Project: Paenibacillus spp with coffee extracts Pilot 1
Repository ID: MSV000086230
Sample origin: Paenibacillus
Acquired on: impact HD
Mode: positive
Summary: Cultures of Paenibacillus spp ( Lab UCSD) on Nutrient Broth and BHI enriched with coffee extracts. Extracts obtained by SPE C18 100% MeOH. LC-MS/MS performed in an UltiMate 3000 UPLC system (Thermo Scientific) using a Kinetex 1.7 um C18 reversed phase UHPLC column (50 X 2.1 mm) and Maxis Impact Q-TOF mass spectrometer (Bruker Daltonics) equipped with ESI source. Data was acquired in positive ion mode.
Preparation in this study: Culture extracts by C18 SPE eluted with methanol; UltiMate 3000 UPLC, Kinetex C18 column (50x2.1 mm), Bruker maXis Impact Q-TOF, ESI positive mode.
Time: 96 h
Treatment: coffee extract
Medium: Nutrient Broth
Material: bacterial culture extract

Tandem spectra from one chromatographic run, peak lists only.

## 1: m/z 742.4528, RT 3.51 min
Dominant (above 25% of base peak): 155.054, 183.125, 211.123, 231.151, 284.124, 324.217, 399.195, 441.300, 512.284, 742.451. Intermediate (5-25%): 70.023, 86.057, 120.048, 127.054, 129.071, 184.128, 212.126, 217.113, 229.134, 245.110, 268.149, 274.138, 302.136, 325.221, 358.202, 370.203, 371.200, 400.198, 442.305, 484.287, 485.289, 513.286, 597.374, 598.377, 625.371, 626.376.

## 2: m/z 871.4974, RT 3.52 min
Dominant (above 25% of base peak): 120.047, 183.125, 211.123, 217.112, 229.135, 231.151, 266.097, 324.216, 385.177, 413.174, 441.300, 442.304, 641.328, 754.417, 871.494. Intermediate (5-25%): 70.023, 86.057, 110.036, 129.071, 136.046, 155.053, 218.115, 244.110, 245.109, 263.122, 284.108, 302.138, 342.228, 360.181, 403.190, 431.185, 510.234, 528.240, 595.321, 613.335, 623.316.

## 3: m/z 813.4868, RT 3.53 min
Dominant (above 25% of base peak): 86.057, 169.107, 183.125, 197.105, 211.123, 217.113, 229.134, 263.121, 295.150, 324.215, 342.228, 360.181, 441.301, 442.202, 470.199, 491.282, 560.304, 631.345. Intermediate (5-25%): 70.023, 120.048, 129.071, 136.045, 155.054, 159.085, 187.085, 226.099, 244.109, 284.146, 326.193, 327.154, 447.217, 473.269, 492.284, 542.297, 561.320, 583.322.

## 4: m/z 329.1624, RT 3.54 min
Dominant (above 25% of base peak): 137.029, 147.015, 293.138, 329.162. Intermediate (5-25%): 91.017, 105.035, 119.052, 123.012, 129.039, 131.054, 133.033, 135.050, 143.055, 145.036, 145.071, 157.071, 161.032, 185.072, 195.058, 197.074, 209.074, 213.070, 223.091, 225.106, 233.076, 234.084, 235.091, 237.109, 249.110, 251.089, 251.126, 253.104, 255.122, 265.107, 267.122, 275.126.

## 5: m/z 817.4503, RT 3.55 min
Dominant (above 25% of base peak): 86.057, 136.045, 159.085, 169.107, 183.125, 187.084, 197.105, 211.123, 229.135, 284.145, 295.151, 327.153, 360.182, 491.283, 492.285, 560.306, 631.345, 632.350, 817.449. Intermediate (5-25%): 70.022, 110.036, 120.047, 129.070, 189.064, 244.111, 245.111, 263.123, 329.162, 441.300, 447.219, 473.265, 518.260, 542.294, 561.305, 814.457, 815.457.

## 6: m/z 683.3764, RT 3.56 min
Dominant (above 25% of base peak): 70.023, 120.047, 217.113, 263.125, 314.174, 329.166, 360.181, 376.214, 473.272, 474.275. Intermediate (5-25%): 86.058, 129.070, 136.045, 155.054, 169.107, 183.088, 183.124, 195.090, 197.106, 211.123, 226.098, 229.135, 232.150, 244.112, 245.111, 279.155, 308.146, 342.167, 351.148, 352.149, 361.182, 369.158, 370.159, 377.215, 427.253, 475.278.

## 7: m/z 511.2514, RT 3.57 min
Dominant (above 25% of base peak): 227.098, 255.095. Intermediate (5-25%): 70.023, 130.033, 228.101, 229.135, 256.098, 283.093. Minor (below 5%): 84.042, 86.057, 91.017, 110.036, 120.048, 121.053, 127.054, 129.070, 131.036, 136.045, 143.088, 155.054, 156.053, 158.033, 166.059, 171.050, 183.126, 211.124, 217.112, 226.099, 229.106, 230.136, 257.102, 263.124, 284.096.

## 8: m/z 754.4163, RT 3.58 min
Dominant (above 25% of base peak): 183.125, 211.122, 266.097, 342.228, 385.178, 413.175. Intermediate (5-25%): 70.023, 86.057, 120.047, 129.070, 184.128, 212.125, 217.112, 229.135, 245.110, 245.166, 267.100, 330.206, 343.230, 386.182, 414.177, 482.235, 510.230, 511.235, 595.322, 596.325, 623.318, 624.321. Minor (below 5%): 227.097, 238.100, 255.094, 399.253, 425.213, 538.300, 751.357, 752.362.

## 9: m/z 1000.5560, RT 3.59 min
Dominant (above 25% of base peak): 229.134, 337.212, 365.209, 593.367, 1000.555. Intermediate (5-25%): 120.048, 155.053, 183.124, 211.122, 217.112, 233.110, 244.113, 255.095, 261.106, 324.215, 338.214, 360.183, 594.368, 740.438, 744.409, 772.405, 773.402. Minor (below 5%): 86.058, 129.071, 136.045, 230.138, 245.111, 252.119, 366.216, 408.185, 439.283, 505.240, 512.280, 528.270, 741.438, 997.566.

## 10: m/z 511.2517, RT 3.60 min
Dominant (above 25% of base peak): 227.098, 255.095. Intermediate (5-25%): 70.023, 84.042, 86.058, 110.037, 120.048, 129.071, 130.034, 136.044, 183.126, 211.121, 228.102, 229.135, 256.099, 283.093. Minor (below 5%): 116.036, 119.016, 131.036, 156.049, 158.033, 170.035, 182.094, 183.090, 185.073, 186.069, 195.066, 195.088, 226.100, 229.102, 257.103, 257.150, 284.096, 337.237, 462.260, 509.200.

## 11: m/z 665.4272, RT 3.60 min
Dominant (above 25% of base peak): 86.058, 129.071, 136.046, 183.125, 211.123, 229.135, 310.198, 338.196, 342.227, 423.289, 451.287. Intermediate (5-25%): 70.023, 84.042, 110.037, 116.037, 120.048, 169.107, 184.128, 185.139, 197.106, 199.157, 212.126, 215.118, 227.156, 245.167, 263.121, 306.206, 324.216, 326.198, 339.198, 343.232, 421.277, 424.296, 439.285, 452.289, 550.356.

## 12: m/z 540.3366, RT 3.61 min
Dominant (above 25% of base peak): 70.023, 86.058, 110.038, 120.048, 129.071, 159.065, 170.033, 183.122, 197.105, 211.122. Intermediate (5-25%): 84.042, 112.052, 115.053, 116.037, 130.033, 132.049, 136.044, 155.054, 169.071, 169.107, 175.092, 181.073, 188.048, 195.062, 195.090, 207.089, 226.095, 227.082, 229.134, 231.107, 244.112, 245.169, 247.094, 308.184, 324.213, 537.247.

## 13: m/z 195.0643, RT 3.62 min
Dominant (above 25% of base peak): 110.036, 138.036, 195.064. Intermediate (5-25%): 83.021, 123.010, 139.039. Minor (below 5%): 69.002, 70.023, 72.895, 81.004, 95.023, 97.003, 98.023, 109.004, 111.020, 111.040, 111.057, 123.060, 124.013, 124.079, 132.927, 137.041, 149.078, 150.940, 151.058, 154.045, 166.084.

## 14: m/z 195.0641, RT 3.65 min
Dominant (above 25% of base peak): 110.037, 138.036. Intermediate (5-25%): 83.021, 109.005, 123.010, 125.039, 195.064. Minor (below 5%): 69.002, 70.023, 72.896, 81.004, 97.003, 98.024, 110.013, 111.040, 111.057, 124.079, 126.043, 137.040, 139.039, 150.942, 151.061, 154.047.

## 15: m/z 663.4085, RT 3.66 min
Dominant (above 25% of base peak): 229.135, 322.164. Intermediate (5-25%): 70.023, 183.125, 211.122, 230.138, 323.167. Minor (below 5%): 84.041, 86.057, 110.038, 120.047, 129.070, 136.046, 184.127, 197.106, 212.125, 225.104, 231.140, 239.120, 294.165, 342.227, 407.257, 435.254, 439.286, 440.287.

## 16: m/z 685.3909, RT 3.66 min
Dominant (above 25% of base peak): 572.304, 685.390. Intermediate (5-25%): 229.135, 573.307. Minor (below 5%): 70.022, 84.005, 86.058, 110.035, 115.053, 120.048, 129.072, 136.044, 159.065, 183.124, 197.107, 211.120, 217.111, 230.139, 243.117, 244.112, 245.109, 251.121, 263.125, 266.102, 322.164, 326.194, 348.180, 360.178, 429.241, 430.242, 457.231, 461.270, 462.271, 475.251, 574.316, 683.328.

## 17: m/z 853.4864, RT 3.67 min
Dominant (above 25% of base peak): 183.125, 211.123, 266.097, 385.178, 413.173, 441.301, 510.230, 595.323, 623.319. Intermediate (5-25%): 70.022, 184.127, 212.126, 217.113, 229.135, 231.151, 267.101, 324.216, 386.183, 414.178, 442.307, 482.236, 511.234, 596.324, 624.320, 736.402, 737.409. Minor (below 5%): 86.057, 120.047, 238.101, 245.112, 296.218, 325.219, 415.184, 419.216, 483.238, 625.324.

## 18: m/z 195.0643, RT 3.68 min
Dominant (above 25% of base peak): 110.037, 138.036. Intermediate (5-25%): 83.021, 123.010, 125.038, 195.064. Minor (below 5%): 69.003, 70.023, 97.039, 98.024, 109.005, 110.012, 111.020, 111.037, 124.016, 124.079, 132.928, 136.045, 137.041, 139.039, 150.942, 154.045.

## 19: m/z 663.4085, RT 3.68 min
Dominant (above 25% of base peak): 229.134, 322.163. Intermediate (5-25%): 70.023, 129.071, 183.124, 211.122, 230.138, 239.120, 323.167. Minor (below 5%): 84.042, 86.058, 110.038, 120.048, 136.045, 155.053, 159.049, 184.128, 195.065, 197.105, 217.115, 225.103, 231.142, 240.124, 263.122, 294.167, 342.226, 360.181, 407.257, 408.256, 435.252, 439.284, 440.288.

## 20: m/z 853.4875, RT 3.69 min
Dominant (above 25% of base peak): 183.125, 211.122, 229.135, 266.098, 385.178, 413.175, 441.302, 510.231, 595.322, 623.316. Intermediate (5-25%): 70.023, 86.056, 120.047, 129.069, 155.053, 159.064, 184.129, 187.083, 212.128, 217.115, 231.149, 306.130, 324.216, 326.195, 360.180, 386.183, 391.223, 414.176, 419.223, 439.286, 511.229, 596.326, 601.370, 624.327, 850.458, 851.379.

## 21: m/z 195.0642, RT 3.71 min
Dominant (above 25% of base peak): 110.036, 138.036, 195.064. Intermediate (5-25%): 83.021, 109.004, 123.010. Minor (below 5%): 69.002, 70.023, 81.005, 98.024, 110.012, 111.021, 124.013, 124.082, 125.039, 132.927, 137.039, 139.040, 140.043, 150.941, 153.037, 154.046, 169.105.

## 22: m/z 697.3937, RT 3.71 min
Dominant (above 25% of base peak): 86.057, 183.125, 211.122, 229.136, 257.113, 469.238. Intermediate (5-25%): 70.023, 110.037, 116.037, 120.047, 127.057, 129.070, 136.044, 155.057, 171.051, 173.067, 184.127, 189.063, 195.067, 201.114, 212.126, 217.116, 230.141, 231.093, 259.091, 263.120, 326.196, 354.170, 356.150, 372.182, 373.188, 441.249, 467.255, 470.241, 694.338, 695.342.

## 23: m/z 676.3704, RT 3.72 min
Dominant (above 25% of base peak): 120.048, 176.082, 211.123, 229.135, 273.144, 301.141, 448.218, 676.368. Intermediate (5-25%): 70.023, 86.058, 110.038, 129.071, 136.045, 143.054, 143.088, 147.050, 155.053, 156.049, 183.124, 186.101, 191.048, 217.114, 226.099, 230.137, 245.104, 255.134, 263.120, 274.145, 302.139, 326.197, 329.179, 449.217, 673.294, 673.333, 674.289, 674.356.

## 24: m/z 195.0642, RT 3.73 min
Dominant (above 25% of base peak): 110.037, 138.036, 195.064. Intermediate (5-25%): 83.021, 109.005, 123.010. Minor (below 5%): 69.001, 70.023, 72.895, 81.005, 98.023, 111.021, 125.038, 132.928, 139.038, 150.941, 153.039, 154.043.

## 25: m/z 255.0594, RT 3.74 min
Dominant (above 25% of base peak): 154.037, 181.052, 209.048, 227.061. Intermediate (5-25%): 84.040, 98.938, 110.037, 116.952, 120.048, 129.038, 130.033, 182.054, 199.022, 210.053, 214.032, 225.031, 226.034, 228.064, 241.058. Minor (below 5%): 70.022, 85.025, 91.016, 107.049, 113.931, 122.027, 140.039, 145.035, 150.941, 156.058, 167.031, 180.040, 183.047, 183.094, 184.051, 197.108, 208.116.

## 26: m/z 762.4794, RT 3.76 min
Dominant (above 25% of base peak): 183.125, 229.135, 421.236. Intermediate (5-25%): 70.022, 86.058, 184.127, 211.123, 230.138, 324.179, 393.243, 422.240, 439.285, 506.329, 534.326. Minor (below 5%): 86.020, 120.048, 129.072, 130.034, 136.046, 155.052, 166.063, 195.062, 212.124, 217.117, 231.141, 296.184, 296.219, 324.220, 325.180, 342.230, 394.243, 423.242, 440.288, 507.336, 535.331, 759.389.

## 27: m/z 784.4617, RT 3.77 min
Dominant (above 25% of base peak): 784.461. Intermediate (5-25%): 229.135, 671.375. Minor (below 5%): 70.022, 86.057, 115.052, 120.047, 129.071, 136.045, 155.052, 171.049, 183.124, 186.066, 197.107, 211.123, 212.129, 213.071, 226.097, 228.151, 244.110, 263.124, 268.113, 279.118, 326.195, 342.185, 342.225, 360.183, 452.226, 461.269, 528.313, 531.257, 672.381, 673.372, 781.339, 781.404, 782.377.

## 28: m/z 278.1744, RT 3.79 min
Dominant (above 25% of base peak): 91.016, 105.034, 117.036, 155.057, 178.052, 179.060, 191.062, 192.067, 203.063, 204.070, 205.078, 218.088, 233.113, 278.174. Intermediate (5-25%): 84.042, 115.020, 118.039, 129.038, 141.040, 190.053, 193.077, 206.082, 217.080, 219.091, 234.115. Minor (below 5%): 103.018, 106.038, 128.031, 153.042, 156.062, 165.044, 180.065, 202.054, 207.093, 216.073, 231.098.

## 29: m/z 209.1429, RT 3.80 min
Dominant (above 25% of base peak): 123.023, 124.031, 167.091. Intermediate (5-25%): 70.023, 98.023, 125.038, 137.039, 138.098, 154.047, 166.084, 183.126, 209.143. Minor (below 5%): 81.028, 86.057, 91.015, 95.020, 96.032, 97.040, 110.035, 114.059, 121.045, 122.064, 126.047, 130.036, 135.061, 139.095, 143.031, 150.060, 152.064, 153.038, 153.073, 155.126, 165.111, 168.096, 169.050, 183.065.

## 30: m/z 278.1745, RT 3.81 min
Dominant (above 25% of base peak): 91.016, 105.035, 117.036, 155.058, 178.052, 179.060, 191.062, 192.067, 203.063, 204.070, 205.079, 218.088, 233.113. Intermediate (5-25%): 84.042, 103.018, 115.020, 118.040, 129.038, 141.040, 153.042, 190.054, 193.077, 206.082, 217.080, 219.092, 234.116, 278.174. Minor (below 5%): 92.020, 106.038, 128.030, 156.061, 165.043, 180.065, 207.094, 216.073, 231.097.

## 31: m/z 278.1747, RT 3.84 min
Dominant (above 25% of base peak): 91.016, 105.034, 117.036, 155.057, 178.052, 179.060, 191.062, 192.067, 203.063, 204.071, 205.079, 218.088, 233.113. Intermediate (5-25%): 84.042, 103.018, 115.020, 118.040, 129.038, 141.040, 153.041, 190.054, 193.076, 206.082, 217.080, 219.092, 231.097, 234.116, 278.174. Minor (below 5%): 92.019, 106.037, 128.030, 156.061, 165.044, 180.063, 207.093, 216.072.

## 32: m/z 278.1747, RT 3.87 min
Dominant (above 25% of base peak): 91.016, 105.035, 117.036, 129.038, 155.057, 178.053, 179.060, 191.062, 192.068, 203.063, 204.070, 205.079, 218.088, 233.113. Intermediate (5-25%): 84.041, 103.018, 106.038, 115.020, 118.040, 141.040, 153.041, 190.053, 193.077, 206.083, 217.080, 219.092, 231.097, 234.116, 278.174. Minor (below 5%): 92.019, 128.030, 130.041, 156.061, 180.063, 202.054, 207.096.

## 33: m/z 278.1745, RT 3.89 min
Dominant (above 25% of base peak): 91.016, 105.035, 117.036, 129.038, 155.058, 178.053, 179.060, 191.062, 192.067, 203.063, 204.070, 205.078, 218.088, 233.113. Intermediate (5-25%): 84.041, 103.018, 115.020, 118.039, 128.031, 141.039, 190.054, 193.077, 206.081, 217.080, 219.092, 231.095, 234.115, 278.175. Minor (below 5%): 106.037, 142.045, 144.015, 156.062, 168.039, 180.063, 202.055, 207.091.

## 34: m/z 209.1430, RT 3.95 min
Dominant (above 25% of base peak): 125.075. Intermediate (5-25%): 82.013, 126.079, 167.091, 209.143. Minor (below 5%): 69.002, 70.022, 81.005, 83.019, 98.023, 109.041, 138.098, 147.063, 148.070, 149.079, 154.045, 179.093, 191.132.

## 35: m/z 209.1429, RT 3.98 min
Dominant (above 25% of base peak): 125.075. Intermediate (5-25%): 82.013, 167.091, 209.143. Minor (below 5%): 69.002, 70.023, 81.005, 83.019, 95.023, 109.041, 123.058, 124.031, 126.078, 147.063, 148.070, 149.078, 154.044, 179.093, 191.130.

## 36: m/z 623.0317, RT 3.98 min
Dominant (above 25% of base peak): 477.984, 540.003, 558.015, 623.031. Intermediate (5-25%): 289.929, 331.942, 351.949, 353.945, 373.957, 393.962, 413.969, 415.966, 455.982, 457.979, 475.988, 541.004. Minor (below 5%): 269.922, 287.932, 290.913, 291.925, 309.191, 311.936, 329.947, 333.938, 349.953, 395.958.

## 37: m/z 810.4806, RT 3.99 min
Dominant (above 25% of base peak): 183.125, 229.135, 469.237. Intermediate (5-25%): 70.022, 86.057, 184.126, 211.121, 230.137, 344.184, 372.182, 439.284, 441.245, 470.245, 554.334, 582.326. Minor (below 5%): 120.049, 129.070, 136.044, 155.051, 212.128, 227.084, 239.119, 263.128, 296.222, 308.186, 309.186, 324.216, 326.196, 342.232, 343.170, 373.184, 440.288, 442.250, 501.269, 555.332, 583.326.

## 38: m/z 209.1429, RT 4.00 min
Dominant (above 25% of base peak): 125.075. Intermediate (5-25%): 70.023, 82.012, 98.024, 126.078, 154.045, 167.091, 209.143. Minor (below 5%): 69.002, 81.004, 83.020, 95.023, 109.042, 114.058, 123.022, 124.032, 125.039, 127.056, 138.097, 147.062, 149.078, 153.037, 155.127, 161.079, 166.081, 169.049, 179.092, 180.099, 183.126, 190.977, 191.129, 193.052, 207.009.

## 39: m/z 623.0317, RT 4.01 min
Dominant (above 25% of base peak): 477.985, 540.004, 558.014, 623.031. Intermediate (5-25%): 289.929, 331.942, 351.950, 353.945, 393.962, 413.969, 415.965, 455.982, 457.978, 475.989, 541.005. Minor (below 5%): 269.921, 287.933, 291.924, 329.947, 333.937, 373.953, 395.957, 478.983.

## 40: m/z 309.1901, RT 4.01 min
Dominant (above 25% of base peak): 307.174. Intermediate (5-25%): 93.033, 95.013, 95.048, 98.939, 105.035, 110.037, 120.048, 121.067, 124.079, 129.071, 145.071, 147.089, 309.189. Minor (below 5%): 70.024, 79.013, 81.030, 84.042, 86.058, 91.017, 107.051, 116.952, 120.997, 130.036, 135.085, 149.104, 157.038, 161.103, 166.035, 171.091, 175.091, 185.044, 185.075, 195.058, 195.089, 213.034.
